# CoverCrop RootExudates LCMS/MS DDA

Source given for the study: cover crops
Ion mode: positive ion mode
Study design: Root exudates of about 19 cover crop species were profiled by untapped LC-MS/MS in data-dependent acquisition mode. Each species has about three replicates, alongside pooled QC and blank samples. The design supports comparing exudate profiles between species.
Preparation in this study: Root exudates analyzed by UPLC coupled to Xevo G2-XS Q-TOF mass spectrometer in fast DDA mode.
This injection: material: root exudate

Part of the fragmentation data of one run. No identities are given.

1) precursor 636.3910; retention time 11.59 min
99.084 (34) 116.073 (25) 140.075 (28) 173.115 (32) 235.154 (35) 241.203 (66) 251.168 (28) 255.215 (27) 332.181 (27) 333.747 (29) 335.189 (34) 349.265 (27) 367.256 (32) 383.088 (29) 395.152 (28) 412.205 (35) 427.213 (28) 447.274 (70) 475.304 (41) 512.005 (34) 521.235 (28) 538.902 (39) 581.388 (32) 595.432 (36) 596.354 (34) 601.442 (36) 604.390 (31) 607.320 (32) 608.388 (25) 619.461 (27) 625.321 (29) 636.397 (999)

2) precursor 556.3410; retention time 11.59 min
87.051 (497) 87.081 (398) 89.059 (662) 109.103 (331) 129.064 (315) 144.082 (414) 150.104 (315) 161.129 (398) 177.126 (381) 187.092 (364) 189.058 (315) 191.119 (348) 191.154 (447) 222.152 (613) 234.171 (331) 283.152 (381) 348.120 (447) 357.338 (514) 363.223 (398) 392.264 (579) 448.234 (331) 452.281 (431) 469.400 (381) 472.238 (364) 474.436 (331) 475.359 (447) 489.288 (447) 539.356 (547) 539.414 (497) 556.336 (999)

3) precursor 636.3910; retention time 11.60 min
129.024 (138) 137.096 (46) 175.134 (76) 175.146 (73) 217.091 (122) 307.265 (44) 312.106 (46) 347.083 (76) 347.146 (67) 359.220 (165) 365.083 (44) 395.216 (103) 401.291 (64) 450.111 (55) 455.019 (55) 457.294 (105) 471.952 (44) 472.243 (46) 483.333 (62) 512.304 (46) 513.336 (94) 517.392 (73) 536.266 (46) 538.537 (50) 548.345 (57) 551.332 (60) 561.286 (46) 566.343 (41) 593.305 (64) 597.293 (46) 605.340 (44) 608.366 (60) 609.388 (46) 619.403 (48) 636.397 (999)

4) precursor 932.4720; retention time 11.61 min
88.027 (7) 101.060 (10) 175.137 (9) 273.170 (8) 546.902 (15) 547.269 (8) 638.158 (10) 659.670 (9) 672.696 (8) 696.236 (8) 703.842 (7) 745.512 (10) 769.432 (13) 793.520 (9) 841.843 (10) 853.035 (9) 853.321 (9) 887.307 (7) 897.600 (7) 898.433 (8) 903.751 (7) 930.836 (10) 932.466 (999)

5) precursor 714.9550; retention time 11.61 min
115.080 (389) 133.090 (495) 215.126 (441) 235.137 (424) 250.189 (389) 261.079 (459) 371.235 (671) 401.303 (441) 447.989 (424) 461.246 (441) 478.738 (654) 497.262 (406) 503.327 (441) 512.363 (406) 573.492 (512) 574.464 (477) 575.508 (999) 612.905 (459) 634.282 (389) 639.279 (406) 642.374 (583) 652.230 (389) 679.422 (530) 680.348 (371) 714.963 (689)

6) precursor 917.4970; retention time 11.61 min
186.120 (32) 201.110 (37) 314.168 (23) 391.125 (24) 434.838 (33) 601.281 (31) 655.833 (29) 675.811 (27) 721.414 (38) 743.777 (26) 744.884 (22) 759.551 (24) 782.495 (23) 782.781 (67) 809.084 (22) 849.678 (42) 869.085 (38) 871.522 (26) 876.518 (22) 902.153 (24) 908.941 (22) 910.057 (43) 917.484 (999)

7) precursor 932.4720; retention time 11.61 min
59.047 (7) 101.051 (12) 101.063 (20) 147.096 (7) 208.131 (10) 308.290 (13) 313.003 (16) 333.065 (13) 415.159 (11) 533.304 (39) 589.159 (10) 589.911 (7) 613.227 (9) 637.392 (15) 655.360 (9) 661.684 (11) 665.742 (9) 674.363 (11) 687.884 (9) 758.115 (8) 783.445 (11) 788.965 (11) 798.275 (14) 816.486 (7) 819.460 (8) 824.255 (8) 840.973 (9) 848.944 (8) 886.144 (13) 887.601 (10) 887.782 (7) 895.396 (15) 901.721 (17) 926.374 (7) 932.468 (999)

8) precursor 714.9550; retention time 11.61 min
89.059 (317) 164.012 (381) 207.110 (460) 284.281 (492) 309.961 (523) 326.859 (476) 421.179 (745) 437.320 (333) 463.731 (333) 465.826 (349) 498.182 (349) 506.335 (381) 520.973 (523) 563.831 (523) 573.467 (460) 575.509 (460) 579.440 (381) 607.662 (365) 621.469 (476) 630.134 (412) 655.825 (999) 664.842 (571) 671.368 (333) 686.960 (634) 694.385 (381)

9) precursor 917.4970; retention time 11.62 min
140.063 (23) 425.127 (41) 459.885 (23) 486.775 (28) 539.162 (24) 551.327 (20) 584.171 (85) 595.214 (32) 629.285 (20) 673.158 (20) 674.732 (22) 726.446 (27) 737.351 (31) 782.080 (30) 782.466 (37) 783.387 (22) 785.979 (23) 795.224 (25) 799.513 (20) 800.189 (20) 810.394 (24) 831.584 (33) 834.101 (24) 871.611 (27) 872.593 (20) 877.941 (32) 885.436 (28) 899.425 (20) 902.446 (25) 910.097 (23) 910.148 (22) 911.481 (23) 917.487 (999)

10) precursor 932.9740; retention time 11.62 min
177.120 (18) 218.134 (21) 273.205 (14) 315.273 (14) 443.117 (12) 495.248 (13) 503.098 (22) 558.194 (17) 635.259 (21) 652.033 (15) 678.972 (35) 710.241 (14) 722.895 (12) 736.382 (16) 764.453 (15) 799.905 (17) 843.338 (14) 865.524 (12) 880.974 (14) 894.577 (18) 907.025 (22) 916.418 (13) 932.967 (999)

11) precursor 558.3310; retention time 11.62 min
148.098 (588) 196.860 (375) 206.123 (339) 235.915 (375) 238.148 (410) 239.233 (357) 241.862 (696) 253.159 (446) 257.141 (392) 262.874 (357) 268.188 (357) 296.172 (500) 308.303 (731) 320.895 (999) 331.177 (446) 373.223 (588) 387.124 (856) 393.057 (963) 397.338 (517) 399.238 (375) 435.704 (375) 450.251 (624) 473.341 (428) 485.326 (482) 488.215 (339) 494.219 (446) 501.805 (464) 514.498 (482) 517.335 (339) 518.323 (357) 522.352 (375) 538.523 (357) 546.509 (446) 556.307 (375)

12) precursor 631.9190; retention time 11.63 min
81.027 (333) 101.062 (316) 131.067 (333) 164.937 (333) 175.133 (416) 179.113 (633) 186.119 (500) 211.099 (466) 238.147 (399) 255.160 (333) 279.159 (849) 280.798 (350) 284.223 (666) 301.185 (949) 356.203 (999) 369.220 (816) 375.211 (316) 409.181 (333) 410.973 (366) 429.054 (350) 489.301 (316) 514.231 (350) 533.319 (500) 548.032 (666) 587.809 (350) 591.002 (500) 592.249 (483) 592.418 (316) 593.334 (449) 595.416 (366) 596.348 (316) 597.361 (350) 611.354 (350) 614.374 (383)

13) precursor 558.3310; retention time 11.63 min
59.053 (349) 131.071 (428) 175.029 (317) 181.158 (349) 233.072 (285) 238.253 (619) 289.214 (682) 327.194 (397) 349.146 (492) 365.929 (380) 413.089 (301) 441.194 (365) 447.287 (285) 449.259 (999) 455.116 (317) 482.301 (333) 492.148 (301) 498.333 (333) 501.458 (285) 517.289 (412) 518.286 (285) 518.326 (285) 522.398 (333) 524.837 (333) 539.856 (301)

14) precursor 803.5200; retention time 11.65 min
59.052 (44) 233.170 (46) 332.187 (39) 341.192 (39) 395.224 (35) 398.956 (32) 401.215 (32) 413.146 (32) 417.084 (32) 490.250 (39) 501.779 (32) 522.328 (42) 573.483 (90) 579.263 (32) 631.368 (34) 656.382 (42) 703.095 (34) 737.169 (42) 749.573 (34) 763.405 (37) 764.985 (81) 766.444 (50) 786.010 (32) 786.531 (32) 803.514 (999)

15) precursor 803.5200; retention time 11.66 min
116.118 (30) 133.087 (27) 161.113 (32) 406.058 (33) 514.212 (29) 561.346 (36) 572.185 (52) 644.812 (27) 671.878 (30) 684.245 (30) 704.983 (36) 722.985 (53) 779.571 (135) 785.376 (27) 786.552 (46) 788.749 (39) 795.542 (39) 803.517 (999)

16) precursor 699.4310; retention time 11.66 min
135.088 (88) 177.110 (38) 219.950 (46) 257.136 (38) 306.219 (53) 368.125 (42) 376.845 (122) 387.144 (92) 394.197 (34) 397.373 (40) 429.261 (46) 457.967 (40) 533.798 (67) 545.612 (34) 549.346 (34) 589.405 (34) 593.215 (44) 618.937 (46) 636.346 (99) 636.378 (34) 642.374 (44) 654.329 (46) 659.279 (38) 677.894 (34) 699.439 (999)

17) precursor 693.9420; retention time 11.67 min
103.075 (321) 175.134 (446) 219.146 (553) 246.151 (357) 261.192 (339) 281.170 (428) 293.214 (392) 313.184 (428) 318.950 (321) 324.179 (446) 353.341 (500) 371.212 (357) 383.049 (731) 387.803 (482) 417.317 (339) 466.316 (999) 495.757 (660) 522.418 (589) 538.752 (374) 547.193 (357) 553.528 (339) 587.994 (339) 592.938 (696) 595.013 (767) 597.510 (357) 626.473 (517) 632.410 (321) 653.389 (392) 656.817 (500) 664.936 (660)

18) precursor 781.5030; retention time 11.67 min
115.076 (57) 184.070 (52) 184.086 (106) 184.150 (62) 251.086 (62) 253.162 (93) 420.380 (47) 427.288 (47) 510.393 (65) 513.093 (91) 528.277 (57) 553.261 (55) 570.161 (49) 619.922 (52) 636.407 (83) 648.179 (47) 650.734 (47) 660.078 (80) 681.385 (62) 735.359 (65) 738.339 (52) 745.484 (49) 776.799 (62) 781.492 (999)

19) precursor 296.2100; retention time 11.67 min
67.054 (225) 71.015 (303) 81.071 (292) 93.070 (225) 95.088 (583) 97.103 (202) 120.084 (247) 128.045 (202) 177.132 (303) 184.116 (269) 193.105 (213) 193.139 (281) 196.106 (303) 196.123 (202) 203.072 (202) 212.114 (213) 226.075 (202) 253.189 (550) 255.234 (999) 256.253 (202) 256.267 (763) 268.202 (213) 281.122 (370) 281.143 (236) 296.210 (236)

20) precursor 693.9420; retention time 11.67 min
103.075 (178) 133.084 (465) 147.044 (161) 157.002 (237) 177.112 (279) 207.067 (195) 224.991 (152) 317.121 (178) 355.024 (186) 390.379 (169) 498.947 (288) 521.343 (203) 539.331 (169) 547.090 (203) 552.520 (999) 559.152 (203) 564.031 (178) 574.884 (245) 575.504 (178) 579.305 (186) 591.480 (152) 607.093 (178) 613.277 (169) 620.408 (169) 620.693 (186) 623.047 (212) 631.442 (212) 632.257 (178) 641.189 (161) 650.139 (152) 686.419 (212)

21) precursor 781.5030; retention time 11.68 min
175.119 (413) 184.070 (651) 184.077 (795) 184.086 (464) 452.182 (434) 479.205 (391) 528.356 (434) 547.031 (586) 559.864 (434) 568.037 (999) 596.159 (434) 607.381 (782) 659.637 (391) 675.425 (564) 696.346 (673) 700.108 (521) 707.694 (391) 740.990 (456)

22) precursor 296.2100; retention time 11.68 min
95.086 (463) 95.094 (185) 105.070 (732) 115.062 (515) 128.008 (185) 128.110 (247) 133.063 (185) 140.915 (268) 166.039 (185) 169.010 (227) 169.097 (206) 173.091 (309) 180.038 (227) 185.007 (216) 197.084 (258) 207.107 (216) 209.103 (258) 225.151 (371) 252.151 (185) 254.188 (227) 256.092 (196) 256.249 (402) 256.263 (999) 266.090 (185) 266.190 (206) 280.121 (288)

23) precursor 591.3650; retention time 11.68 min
101.062 (32) 109.101 (35) 166.060 (32) 203.063 (35) 230.073 (32) 241.152 (32) 252.868 (33) 271.214 (54) 279.261 (32) 283.242 (39) 291.158 (49) 299.095 (39) 311.223 (33) 313.276 (30) 343.174 (38) 350.196 (41) 365.211 (32) 411.367 (49) 430.507 (65) 452.270 (43) 462.286 (30) 477.298 (35) 532.341 (52) 548.378 (33) 568.688 (87) 575.722 (32) 591.370 (999)

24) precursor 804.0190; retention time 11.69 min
117.088 (109) 221.173 (50) 308.174 (62) 382.964 (45) 456.154 (67) 491.226 (57) 501.338 (60) 501.882 (50) 527.280 (65) 534.223 (57) 536.728 (45) 540.221 (67) 560.331 (50) 572.016 (72) 620.274 (45) 631.382 (50) 643.490 (67) 651.371 (45) 686.953 (60) 690.750 (45) 708.870 (52) 725.395 (45) 746.489 (45) 748.905 (75) 758.148 (82) 782.869 (70) 787.517 (92) 804.025 (999)

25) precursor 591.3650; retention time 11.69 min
117.085 (367) 162.005 (449) 205.161 (469) 265.110 (449) 271.985 (387) 283.149 (408) 294.201 (367) 311.001 (428) 323.167 (551) 330.127 (367) 367.165 (551) 368.217 (530) 392.209 (367) 415.775 (469) 449.277 (367) 452.292 (408) 458.061 (999) 464.360 (367) 472.894 (408) 478.310 (489) 486.086 (367) 520.367 (489) 540.360 (387) 546.307 (408) 550.336 (387) 551.353 (367) 554.880 (469) 574.380 (428)

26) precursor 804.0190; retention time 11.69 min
96.923 (42) 130.036 (42) 155.067 (47) 159.149 (70) 237.133 (49) 237.813 (116) 244.273 (42) 250.098 (51) 366.191 (47) 370.192 (58) 385.271 (84) 392.272 (44) 408.142 (68) 442.239 (42) 459.286 (68) 527.330 (42) 599.515 (42) 626.165 (47) 658.621 (42) 706.367 (58) 708.498 (56) 713.582 (47) 727.208 (58) 736.523 (54) 743.548 (42) 744.706 (105) 751.815 (151) 762.439 (47) 763.439 (44) 769.479 (42) 773.431 (61) 791.984 (49) 792.742 (54) 804.026 (999)

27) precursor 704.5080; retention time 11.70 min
113.068 (113) 193.140 (91) 194.043 (37) 302.214 (38) 393.978 (64) 400.283 (30) 461.330 (30) 473.327 (34) 475.651 (37) 498.532 (57) 530.923 (37) 563.504 (999) 564.508 (324) 565.509 (32) 582.945 (58) 659.126 (42) 684.787 (69) 695.867 (39)

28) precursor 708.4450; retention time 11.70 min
57.036 (524) 257.136 (524) 337.055 (449) 355.172 (449) 377.206 (574) 393.315 (899) 412.200 (475) 425.422 (574) 452.251 (449) 459.114 (524) 480.450 (549) 504.059 (649) 536.232 (449) 562.507 (500) 580.783 (549) 586.089 (674) 616.406 (524) 620.427 (799) 623.337 (549) 627.260 (524) 627.872 (500) 634.298 (449) 638.518 (475) 645.367 (999) 662.437 (524) 678.415 (475)

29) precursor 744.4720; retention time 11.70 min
311.211 (847) 324.936 (305) 361.203 (559) 427.218 (305) 428.282 (407) 433.082 (356) 513.229 (322) 543.118 (576) 547.337 (305) 577.545 (339) 599.023 (457) 616.431 (999) 629.225 (407) 647.271 (474) 697.503 (390) 708.513 (661) 708.889 (305) 709.441 (339) 730.589 (373)

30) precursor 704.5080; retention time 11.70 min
159.132 (31) 239.242 (74) 425.766 (46) 433.335 (33) 558.491 (31) 563.505 (999) 564.501 (130) 564.517 (115) 589.313 (37) 651.667 (79) 659.369 (75) 673.387 (41)

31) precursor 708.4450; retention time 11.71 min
117.096 (456) 184.074 (368) 195.116 (316) 208.914 (368) 225.098 (368) 285.809 (316) 303.235 (351) 343.275 (368) 361.169 (333) 414.067 (403) 460.336 (351) 467.239 (333) 470.925 (491) 528.175 (456) 537.343 (403) 564.156 (701) 567.516 (421) 573.322 (333) 590.333 (894) 601.452 (508) 611.414 (421) 616.413 (508) 626.974 (316) 633.814 (491) 640.262 (526) 649.925 (368) 650.433 (333) 651.495 (351) 663.039 (999) 663.433 (386) 671.684 (351) 685.763 (368) 686.099 (561) 696.136 (333)

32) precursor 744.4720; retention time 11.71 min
99.082 (409) 195.001 (431) 327.255 (999) 362.207 (431) 393.288 (409) 401.210 (545) 401.233 (431) 422.273 (409) 455.246 (500) 484.131 (545) 517.406 (500) 519.403 (431) 561.049 (522) 588.023 (500) 617.887 (567) 646.215 (409) 650.430 (545) 663.745 (454) 666.140 (454) 674.369 (545) 691.772 (613) 703.343 (409) 703.492 (590) 708.290 (409) 716.448 (409) 723.910 (522) 725.657 (477) 727.454 (409)

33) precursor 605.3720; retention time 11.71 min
85.101 (44) 117.090 (42) 164.925 (46) 222.161 (50) 239.153 (50) 261.023 (46) 277.170 (50) 284.825 (56) 295.192 (76) 304.261 (44) 326.900 (42) 356.036 (50) 384.878 (128) 397.228 (58) 399.272 (76) 437.772 (50) 469.796 (126) 478.243 (76) 521.192 (50) 534.249 (48) 564.280 (60) 565.400 (44) 569.373 (100) 571.236 (44) 576.881 (42) 577.789 (56) 587.470 (48) 590.374 (50) 600.688 (46) 605.378 (999)

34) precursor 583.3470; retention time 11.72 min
89.057 (70) 89.999 (128) 117.090 (151) 133.088 (143) 167.139 (77) 184.072 (77) 189.046 (70) 209.002 (70) 225.047 (73) 250.175 (70) 270.319 (70) 273.166 (135) 300.120 (73) 366.972 (70) 371.236 (70) 374.250 (124) 385.200 (73) 387.244 (70) 394.253 (151) 448.766 (77) 471.244 (81) 489.436 (77) 495.325 (101) 507.220 (70) 507.244 (70) 523.417 (128) 538.138 (77) 539.379 (170) 543.135 (97) 547.225 (77) 555.369 (101) 575.754 (143) 583.352 (999)

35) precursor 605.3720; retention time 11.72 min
115.077 (434) 167.070 (339) 223.131 (339) 237.159 (377) 243.071 (811) 253.135 (377) 269.146 (377) 281.179 (867) 319.106 (377) 391.070 (339) 391.311 (377) 398.948 (641) 415.258 (471) 430.845 (396) 434.428 (415) 443.295 (339) 446.240 (547) 451.315 (377) 569.321 (453) 573.311 (377) 576.879 (622) 589.127 (999)

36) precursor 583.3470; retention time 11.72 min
101.060 (301) 114.131 (204) 133.082 (686) 133.087 (388) 177.120 (252) 193.135 (233) 200.146 (242) 266.102 (184) 280.058 (184) 296.229 (204) 310.289 (242) 347.238 (194) 348.255 (204) 358.144 (194) 371.225 (582) 371.239 (370) 393.142 (233) 411.210 (310) 429.216 (184) 433.186 (233) 455.321 (999) 455.851 (213) 469.300 (233) 471.230 (194) 484.414 (369) 502.218 (194) 515.227 (330) 522.308 (194) 527.081 (223) 543.307 (766) 543.376 (223) 545.201 (242)

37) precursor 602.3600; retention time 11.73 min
89.064 (294) 97.063 (243) 120.962 (294) 127.113 (230) 164.003 (486) 164.018 (807) 201.121 (230) 203.169 (307) 266.174 (423) 298.354 (282) 340.137 (243) 345.899 (282) 365.214 (500) 373.126 (423) 429.404 (256) 439.367 (999) 439.395 (691) 440.384 (473) 451.139 (256) 461.101 (307) 461.350 (500) 461.373 (307) 462.369 (243) 463.097 (512) 505.358 (282) 515.187 (243) 515.228 (333) 535.345 (461) 559.337 (845) 560.336 (269) 561.323 (256) 562.696 (423) 574.322 (512)

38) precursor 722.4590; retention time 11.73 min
227.101 (396) 334.851 (333) 338.230 (396) 355.184 (381) 360.244 (396) 376.206 (412) 402.813 (396) 426.702 (999) 459.301 (587) 520.914 (349) 600.444 (285) 647.377 (285) 654.127 (412) 673.391 (396) 685.408 (428) 699.429 (349) 709.856 (396) 713.370 (460)

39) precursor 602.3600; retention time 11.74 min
115.080 (578) 120.970 (403) 144.074 (403) 145.996 (385) 159.133 (420) 164.014 (928) 191.119 (350) 233.140 (368) 256.981 (456) 390.147 (368) 424.408 (350) 433.233 (701) 434.975 (385) 439.388 (473) 440.392 (420) 443.189 (420) 453.240 (438) 455.307 (350) 461.344 (385) 461.354 (959) 461.467 (350) 462.359 (420) 505.363 (824) 552.877 (368) 557.355 (859) 561.002 (771) 568.726 (368) 575.376 (999) 575.422 (789)

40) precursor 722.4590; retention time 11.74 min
99.045 (470) 101.054 (431) 184.076 (999) 185.078 (353) 223.112 (588) 324.174 (353) 383.698 (647) 484.362 (431) 541.135 (412) 556.898 (647) 568.602 (470) 610.355 (451) 614.401 (353) 639.728 (372) 640.869 (451) 653.398 (392) 677.149 (353) 677.374 (510) 686.463 (392) 686.794 (392) 701.411 (431) 704.482 (392) 708.192 (353) 708.685 (353) 709.678 (470)
